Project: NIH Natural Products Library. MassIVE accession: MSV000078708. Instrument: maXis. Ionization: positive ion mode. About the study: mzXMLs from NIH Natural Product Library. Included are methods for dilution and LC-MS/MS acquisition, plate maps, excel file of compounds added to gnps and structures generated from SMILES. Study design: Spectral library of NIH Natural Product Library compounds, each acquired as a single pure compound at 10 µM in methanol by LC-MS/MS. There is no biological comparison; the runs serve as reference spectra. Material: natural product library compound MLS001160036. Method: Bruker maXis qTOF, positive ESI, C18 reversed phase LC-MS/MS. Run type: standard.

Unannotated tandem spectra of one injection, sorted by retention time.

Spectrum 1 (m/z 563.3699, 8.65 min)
strong (>30%): 563.3745
medium (5-30%): 155.1084 158.9639 176.9753 226.9515 281.3044 325.0135 343.2200 560.3608 561.3954

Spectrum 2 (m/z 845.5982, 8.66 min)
strong (>30%): 845.6022
medium (5-30%): 206.1681 233.0852 243.9395 265.9592 279.0868 297.1101 436.9388 449.2190 842.6074

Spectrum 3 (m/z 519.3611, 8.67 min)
strong (>30%): 184.8814 295.1164 407.2422 408.2413 517.3693
medium (5-30%): 181.9398 314.3739 331.0335 377.2809 409.2762

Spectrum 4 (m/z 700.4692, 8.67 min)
strong (>30%): 226.9547 700.4725
medium (5-30%): 158.9646 228.1330 303.1413 312.3013 528.3267 640.4581 641.4597 697.4070

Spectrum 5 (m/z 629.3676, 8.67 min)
strong (>30%): 129.9963 145.9645 177.0867 226.9533 233.0365 233.1003 297.2755 322.8573 371.1592 627.3734

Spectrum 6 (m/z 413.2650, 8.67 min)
strong (>30%): 137.0749 148.0300 170.8418 229.1155 283.2700 334.1660 344.1021 371.1697 390.0635 413.2630

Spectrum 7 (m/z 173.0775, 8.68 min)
strong (>30%): 133.0825 144.0686 145.0378 145.0757 146.0841 154.0593 156.0693 156.0916 159.0934 160.0981

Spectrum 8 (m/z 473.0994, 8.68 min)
strong (>30%): 116.0535 129.9860 172.1170 173.1204 197.9780 233.8149 239.9690 253.1435 429.2765 471.3326

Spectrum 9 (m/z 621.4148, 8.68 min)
strong (>30%): 621.4133
medium (5-30%): 129.9881 185.2081 212.0393 212.9939 226.9470 244.8401 469.3060 482.9946 618.4003

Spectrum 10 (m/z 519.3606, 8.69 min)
strong (>30%): 407.2502 519.3646
medium (5-30%): 127.0363 177.1160 184.8907 229.1248 407.1736 444.3344 500.3738 517.3690

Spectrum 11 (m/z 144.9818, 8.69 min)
strong (>30%): 103.9560 107.8949 117.0538 131.9691 133.9658
medium (5-30%): 121.9636

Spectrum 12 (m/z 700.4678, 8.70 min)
strong (>30%): 158.9650 226.9609 256.1330 274.1434 311.2967 312.3061 320.1514 416.2054 640.4546 700.4717

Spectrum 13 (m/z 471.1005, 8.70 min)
strong (>30%): 116.0521 172.1151
medium (5-30%): 158.9645 171.1127 197.9867 286.0596 287.0602 385.1894 399.2009 469.3901

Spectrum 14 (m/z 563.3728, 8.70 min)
strong (>30%): 158.9651 226.9548 273.1740 282.2717 327.3290 357.1457 395.2026 532.8683 560.5140 561.4012

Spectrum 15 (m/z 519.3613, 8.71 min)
strong (>30%): 184.8836 407.2398 517.3823 519.3640
medium (5-30%): 277.2055 295.1228 311.2978 336.1743 397.0726 517.4394

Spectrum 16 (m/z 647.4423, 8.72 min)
strong (>30%): 535.3267 645.4894 647.4504
medium (5-30%): 226.9539 366.2300 407.1939 517.3175 603.4025 638.6562 644.5771

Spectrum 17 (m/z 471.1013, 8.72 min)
strong (>30%): 116.0526 129.9879 135.0034 172.1156 173.1149 184.7997 267.9917 297.0565 367.1600 469.3865

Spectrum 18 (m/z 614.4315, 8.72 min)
strong (>30%): 502.3184 614.4378
medium (5-30%): 265.9722 283.2636 286.9390 356.3602 503.3165 507.9084 611.4155 612.4148

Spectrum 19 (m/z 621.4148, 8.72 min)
strong (>30%): 129.9904 182.9429 311.2908 339.2356 579.2895 619.3824 619.4507 619.4995
medium (5-30%): 240.0989 617.8397

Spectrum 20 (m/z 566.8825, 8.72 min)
strong (>30%): 158.9683 184.8901 226.9568 235.9108 271.1221 295.0840 500.3727 548.6831 563.3748 564.3884

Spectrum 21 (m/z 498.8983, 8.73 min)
strong (>30%): 158.9618 170.0938 212.0977 255.0849 270.1268 377.2274 385.2951 456.3293 496.8292 497.3025

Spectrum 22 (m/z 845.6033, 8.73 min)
strong (>30%): 845.6118
medium (5-30%): 129.1628 207.0727 233.0833 261.0755 279.0886 280.1059 297.0950 843.6561 844.0957

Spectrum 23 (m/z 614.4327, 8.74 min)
strong (>30%): 502.3181 614.4405
medium (5-30%): 102.0958 231.1213 255.2199 255.2432 311.1302 371.1558 390.1951 612.9042

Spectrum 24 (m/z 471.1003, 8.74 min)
strong (>30%): 116.0543 172.1156
medium (5-30%): 99.0124 128.9552 129.9910 149.0811 174.1257 252.0344 468.2266 469.3849

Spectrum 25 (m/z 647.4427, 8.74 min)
strong (>30%): 142.9392 158.9674 226.9559 243.9514 412.1985 413.1446 441.2995 453.2831 535.3188 645.4946

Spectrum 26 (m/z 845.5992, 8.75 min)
strong (>30%): 207.1048 226.9528 279.0898 298.0998 510.3663 843.6035 844.0816 845.6083
medium (5-30%): 251.0893 287.0882

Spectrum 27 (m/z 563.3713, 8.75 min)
strong (>30%): 158.9668 206.9902 226.9542 313.3317 378.2614 469.3125 560.3922 561.3939 561.5244
medium (5-30%): 191.1141

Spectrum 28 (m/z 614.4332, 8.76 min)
strong (>30%): 137.0568 195.1077 216.9195 277.1233 283.2712 390.1933 391.1816 502.3093 503.3228 503.3552

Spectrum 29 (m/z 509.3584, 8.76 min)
strong (>30%): 371.1582 509.3656
medium (5-30%): 114.8510 157.1010 173.0740 200.8559 358.1479 469.3511 470.2700 507.3267

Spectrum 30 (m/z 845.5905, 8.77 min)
strong (>30%): 158.9683 188.0775 251.0858 251.1107 265.9663 279.0908 280.0899 361.0995 509.3795 673.4836

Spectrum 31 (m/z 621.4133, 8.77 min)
strong (>30%): 621.4203
medium (5-30%): 158.9700 184.8867 235.9236 495.5609 569.7167 578.3524 619.4067 619.4276 619.4634

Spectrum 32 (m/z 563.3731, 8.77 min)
strong (>30%): 158.9630 563.3796
medium (5-30%): 107.9697 138.8639 297.0435 310.3167 357.1580 532.3600 560.3903 561.4007

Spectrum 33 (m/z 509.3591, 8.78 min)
strong (>30%): 506.3381 507.3337 509.3658
medium (5-30%): 114.0629 129.9865 154.8956 200.1152 240.1420 274.1750 471.1106

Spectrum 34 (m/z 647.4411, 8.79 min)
strong (>30%): 226.9550 535.3304 645.4948 647.4471
medium (5-30%): 137.1077 151.9570 371.1429 536.3101 641.9244 645.4186

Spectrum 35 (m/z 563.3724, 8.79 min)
strong (>30%): 135.0044 158.9665 226.9556 281.2959 282.2777 322.2076 324.3436 372.1688 403.2834 561.3959

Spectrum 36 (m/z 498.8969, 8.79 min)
strong (>30%): 129.9852 158.9655 175.0218 179.1029 189.0910 376.1032 448.1857 452.2863 496.6588 496.8318

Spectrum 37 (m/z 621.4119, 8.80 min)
strong (>30%): 226.9555 311.3082 618.4318 619.3770 619.4448 621.4192
medium (5-30%): 191.0254 232.1413 233.1918 617.2112

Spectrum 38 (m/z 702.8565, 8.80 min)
strong (>30%): 158.9655 226.9532 227.9583
medium (5-30%): 265.9688 446.0394 481.2690 587.4082 659.1172 675.2023 700.9865

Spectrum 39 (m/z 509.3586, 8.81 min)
strong (>30%): 107.9713 113.0595 129.9904 159.0773 184.8941 316.0418 371.1715 407.2053 507.3307 509.3648

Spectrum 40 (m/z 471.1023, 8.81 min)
strong (>30%): 116.0577 128.1467 132.9906 170.0935 172.1175 173.1178 174.1144 221.9542 255.0311 391.2791

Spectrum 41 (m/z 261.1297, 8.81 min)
strong (>30%): 119.0583 175.8256 179.0654 199.0324 199.0661 216.2274 218.1133 244.1088 246.1187 261.1275

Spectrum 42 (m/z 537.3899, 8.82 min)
strong (>30%): 129.9883 158.9673 186.0949 211.1332 219.1109 266.2834 267.0992 270.3324 369.2140 535.4002

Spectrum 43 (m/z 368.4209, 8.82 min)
strong (>30%): 368.4207
medium (5-30%): 192.0912 272.2206 283.2687 284.3082 298.2956 324.3289 324.3539 366.1913 366.8124

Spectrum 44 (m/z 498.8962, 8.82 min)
strong (>30%): 120.9683 122.1005 158.9647 184.8914 213.0956 226.9494 442.1550 471.4082 496.8224 497.3326

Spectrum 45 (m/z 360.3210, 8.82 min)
strong (>30%): 122.0983 124.9006 155.0639 158.9647 206.9177 226.9576 268.2876 269.3059 314.1975 358.2520

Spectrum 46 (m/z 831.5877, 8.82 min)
strong (>30%): 158.9681 226.9502 255.9282 487.9104 661.4638 719.4406 719.4841 831.5880
medium (5-30%): 198.9650 830.0728

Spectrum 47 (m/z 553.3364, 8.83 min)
strong (>30%): 170.9409 298.3514 441.2127 497.2850 498.2827 550.6238 551.3528 551.6295
medium (5-30%): 112.0440 225.1145

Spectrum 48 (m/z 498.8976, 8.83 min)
strong (>30%): 120.9706 158.9619 160.9682 167.1010 182.8943 226.9543 252.8778 297.1832 347.2885 495.8340

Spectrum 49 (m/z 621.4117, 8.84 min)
strong (>30%): 619.4532 621.4200
medium (5-30%): 148.0035 193.0774 217.1152 560.4372 618.4191 619.4026 619.4130 619.5272

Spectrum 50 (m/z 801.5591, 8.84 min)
strong (>30%): 158.9635 243.9411 801.5704
medium (5-30%): 129.9868 226.9471 253.8757 311.9299 385.2322 678.1893 745.4864

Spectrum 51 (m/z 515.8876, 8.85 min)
strong (>30%): 135.0043 155.0616 158.9621 172.1086 331.1751 356.1984 478.2261 482.7808 483.4194 513.4069

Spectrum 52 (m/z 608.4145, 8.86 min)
strong (>30%): 608.4209
medium (5-30%): 226.9453 230.0262 282.2813 445.0851 565.1344 581.2204 605.4111 605.4885 606.4169

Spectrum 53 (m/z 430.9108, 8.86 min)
strong (>30%): 158.9681 311.2985 392.8632
medium (5-30%): 121.0362 149.1387 265.0765 312.3027 429.2558 429.3239 429.3521

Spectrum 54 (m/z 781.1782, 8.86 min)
strong (>30%): 226.9529 781.1859
medium (5-30%): 107.0715 156.9881 158.9819 193.0136 267.0099 300.0581 437.1762 481.1897

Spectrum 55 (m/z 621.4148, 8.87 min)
strong (>30%): 619.4451 621.4152
medium (5-30%): 162.9487 268.8520 311.2943 329.8432 343.2128 420.2360 618.4341 619.4028

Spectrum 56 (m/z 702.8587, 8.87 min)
strong (>30%): 122.0929 226.9527 362.9287
medium (5-30%): 158.9631 207.1439 385.9391 633.4899 661.4636 699.4335 699.9636

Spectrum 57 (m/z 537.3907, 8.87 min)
strong (>30%): 128.9545 129.9441 129.9872 130.9944 158.9618 197.9724 287.1340 309.1973 364.1716 535.4659

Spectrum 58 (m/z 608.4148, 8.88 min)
strong (>30%): 608.4188
medium (5-30%): 185.8942 252.1030 283.2679 565.2772 605.4244
weak (<5%): 135.1154 318.0621 380.9589 566.3091

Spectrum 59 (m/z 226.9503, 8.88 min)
strong (>30%): 114.9552 148.1174 168.0685 169.0733 170.0858 196.1148 198.1239 199.1309 210.1154 225.1952

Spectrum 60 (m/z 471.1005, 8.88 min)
strong (>30%): 116.0532 172.1182 469.3818 471.1050
medium (5-30%): 128.1469 174.1277 210.0734 255.9858 369.3520 455.3262

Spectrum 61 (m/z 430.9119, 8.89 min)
strong (>30%): 158.9659 311.2957
medium (5-30%): 137.9596 147.1163 191.1767 249.1004 312.2968 321.2504 423.1998 429.3138

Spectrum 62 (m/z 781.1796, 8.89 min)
strong (>30%): 122.0985 123.0989 158.9682 226.9533 351.9254 566.8587 716.4160 777.5820 779.3865 779.6024

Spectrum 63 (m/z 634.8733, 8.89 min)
strong (>30%): 158.9680 186.9513 217.1299 219.2113 226.9536 311.3017 446.8719 530.2573 542.9031 632.4704

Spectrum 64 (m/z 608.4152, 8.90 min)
strong (>30%): 608.4233
medium (5-30%): 226.9544 267.0087 283.2652 333.0761 334.0765 335.0653 566.2676 605.4195 606.3838

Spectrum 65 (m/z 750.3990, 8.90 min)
strong (>30%): 709.3824 710.3872 711.3825
medium (5-30%): 693.3505 694.3559 695.3463 696.3492 712.3815
weak (<5%): 442.2941 653.3223

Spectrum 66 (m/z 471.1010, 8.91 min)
strong (>30%): 116.0525 129.9859 172.1145 469.3891
medium (5-30%): 117.0561 133.0874 137.0962 208.0845 469.1432 469.2907

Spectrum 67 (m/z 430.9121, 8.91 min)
strong (>30%): 129.9875 157.9850 159.1580 285.1349 298.2619 311.2973 312.3029 428.3434 429.3277
medium (5-30%): 363.2122

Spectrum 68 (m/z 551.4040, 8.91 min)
strong (>30%): 121.1065 163.0381 226.2540 239.2855 357.1498 369.2377 474.3349 548.4036 549.4435 551.4055

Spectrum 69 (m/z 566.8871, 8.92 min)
strong (>30%): 158.9623 226.9558 563.3787 563.4218 564.3894
medium (5-30%): 219.1732 311.3050 502.3663 507.3570 565.3807

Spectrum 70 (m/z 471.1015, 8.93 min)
strong (>30%): 116.0520 172.1164
medium (5-30%): 94.9992 115.0593 129.9895 144.0945 158.9625 172.1654 244.1423 469.3952

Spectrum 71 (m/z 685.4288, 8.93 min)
strong (>30%): 685.4338
medium (5-30%): 173.0833 201.1207 226.9465 226.9641 227.9534 230.1403 465.2347 474.3368 683.4048

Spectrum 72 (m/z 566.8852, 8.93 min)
strong (>30%): 158.9653 226.9513 563.3718 564.3758
medium (5-30%): 119.8607 283.0870 501.3828 563.6246 565.2133 565.3316

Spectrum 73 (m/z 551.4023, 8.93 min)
strong (>30%): 143.0857 149.1335 168.8777 298.3505 311.2928 311.9358 313.1673 400.8313 413.2790 548.5826

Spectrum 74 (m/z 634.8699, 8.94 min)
strong (>30%): 226.9516
medium (5-30%): 103.0363 106.1198 133.1004 158.9643 225.9506 294.9390 605.4330 630.6460 631.8912

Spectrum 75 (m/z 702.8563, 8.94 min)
strong (>30%): 226.9520
medium (5-30%): 122.0934 129.9875 148.9561 158.9660 228.9590 244.8612 308.1649 323.0710 367.3642

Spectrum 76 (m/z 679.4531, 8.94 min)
strong (>30%): 495.2738 676.4709 677.4432 677.4803 679.4532
medium (5-30%): 158.9664 221.1329 226.9494 253.1142 270.9734

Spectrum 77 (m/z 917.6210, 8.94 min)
strong (>30%): 158.9588 215.1043 226.9539 293.1029 401.9837 430.9345 846.5984 857.6246 914.6630 917.6328

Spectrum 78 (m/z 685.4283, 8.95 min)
strong (>30%): 685.4373
medium (5-30%): 129.9892 226.9548 227.9295 298.2948 301.2100 339.0728 473.2972 553.3478 625.7278

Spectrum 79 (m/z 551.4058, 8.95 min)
strong (>30%): 128.9565 183.9557 198.7849 214.9614 226.9425 299.3458 369.2032 370.2156 424.0788 516.3556

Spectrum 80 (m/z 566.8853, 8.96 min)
strong (>30%): 129.9869 158.9654 226.9517 563.4736
medium (5-30%): 371.2464 424.9524 563.3779 563.4405 564.3853 565.3713

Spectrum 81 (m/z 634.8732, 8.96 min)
strong (>30%): 226.9531 311.2960
medium (5-30%): 158.9661 215.9488 243.9434 245.9338 279.0863 631.5812 632.4353 632.5169

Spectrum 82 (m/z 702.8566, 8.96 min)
strong (>30%): 158.9658 226.9527
medium (5-30%): 122.0940 163.1110 169.0589 179.8861 250.0553 362.9310 477.1238 515.2030

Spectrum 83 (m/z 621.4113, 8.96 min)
strong (>30%): 226.9480 242.9590 334.0614 619.4375 621.4184
medium (5-30%): 158.9664 311.2997 315.0632 340.3659 532.3427

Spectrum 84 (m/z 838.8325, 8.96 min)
strong (>30%): 158.9673 226.9539
medium (5-30%): 107.9648 135.0043 200.9534 227.9535 229.0150 294.9503 362.9234 430.9214

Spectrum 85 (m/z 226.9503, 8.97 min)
strong (>30%): 132.1268 167.0714 169.0783 170.0858 183.0958 184.0973 194.1048 195.1043 196.1036 212.1286

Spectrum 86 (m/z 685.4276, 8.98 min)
strong (>30%): 158.9679 685.4354
medium (5-30%): 129.9926 245.1176 297.2735 385.8027 423.9165 523.6143 663.4826 683.4406

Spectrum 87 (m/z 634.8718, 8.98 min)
strong (>30%): 226.9524
medium (5-30%): 158.9642 219.0639 239.1467 240.9599 243.9473 345.1850 353.1436 569.3063 587.0848

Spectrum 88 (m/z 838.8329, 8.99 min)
strong (>30%): 158.9649 226.9530 362.9247 430.9154
medium (5-30%): 129.9874 206.0256 255.0536 279.0811 327.2389 483.3712

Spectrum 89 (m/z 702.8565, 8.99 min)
strong (>30%): 158.9635 226.9495
medium (5-30%): 182.9158 217.0038 256.0052 371.1672 462.1251 473.1040 635.4858 669.4479

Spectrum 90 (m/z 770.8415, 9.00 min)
strong (>30%): 158.9645 226.9534 362.9250
medium (5-30%): 129.9888 201.1748 302.9644 381.2846 592.7105 610.8036 669.9258

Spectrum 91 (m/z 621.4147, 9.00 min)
strong (>30%): 168.9350 240.9606 241.9646 242.9580 334.0770 409.1428 577.3499 579.3292 619.4312 621.4170

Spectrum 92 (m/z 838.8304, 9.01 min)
strong (>30%): 226.9528 566.8766
medium (5-30%): 158.9602 161.1043 187.9019 227.9551 251.0797 362.9256 430.9166 619.4321

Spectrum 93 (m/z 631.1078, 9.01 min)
strong (>30%): 158.9663 226.9512
medium (5-30%): 227.0444 270.9805 310.3216 430.4688 628.4054 628.9692 629.4085 631.1024

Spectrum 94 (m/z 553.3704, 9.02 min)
strong (>30%): 313.1814 550.6229 551.4109 551.6278
medium (5-30%): 129.9917 203.0138 298.3445 299.3585 315.1823 553.3746

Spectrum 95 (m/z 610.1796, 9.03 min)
strong (>30%): 149.0474 255.2312 283.2673 286.0146 299.0658 355.0721 400.9793 402.9930 538.3805 607.3947

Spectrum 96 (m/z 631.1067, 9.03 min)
strong (>30%): 148.9345 158.9685 226.9525 352.0853 355.3493 425.1295 563.4045 606.3699 628.1058 631.1022

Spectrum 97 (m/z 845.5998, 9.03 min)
strong (>30%): 226.9537 297.0933 449.2290 785.5880 845.6067
medium (5-30%): 144.9969 158.9673 190.1100 306.1703 515.9315

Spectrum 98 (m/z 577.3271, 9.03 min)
strong (>30%): 158.9692 168.9388 240.9610 242.9575
medium (5-30%): 188.9510 241.9643 371.1597 409.1463 434.1558 568.2089

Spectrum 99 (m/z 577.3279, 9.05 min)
strong (>30%): 168.9405 170.9357 240.9606 242.9575 409.1476
medium (5-30%): 185.9240 222.9520 226.9522 241.9654 411.1379

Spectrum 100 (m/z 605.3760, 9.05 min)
strong (>30%): 537.3954 538.3992
medium (5-30%): 132.9876 158.9644 197.9879 281.2893 287.1342 355.0704 381.1257 539.3895
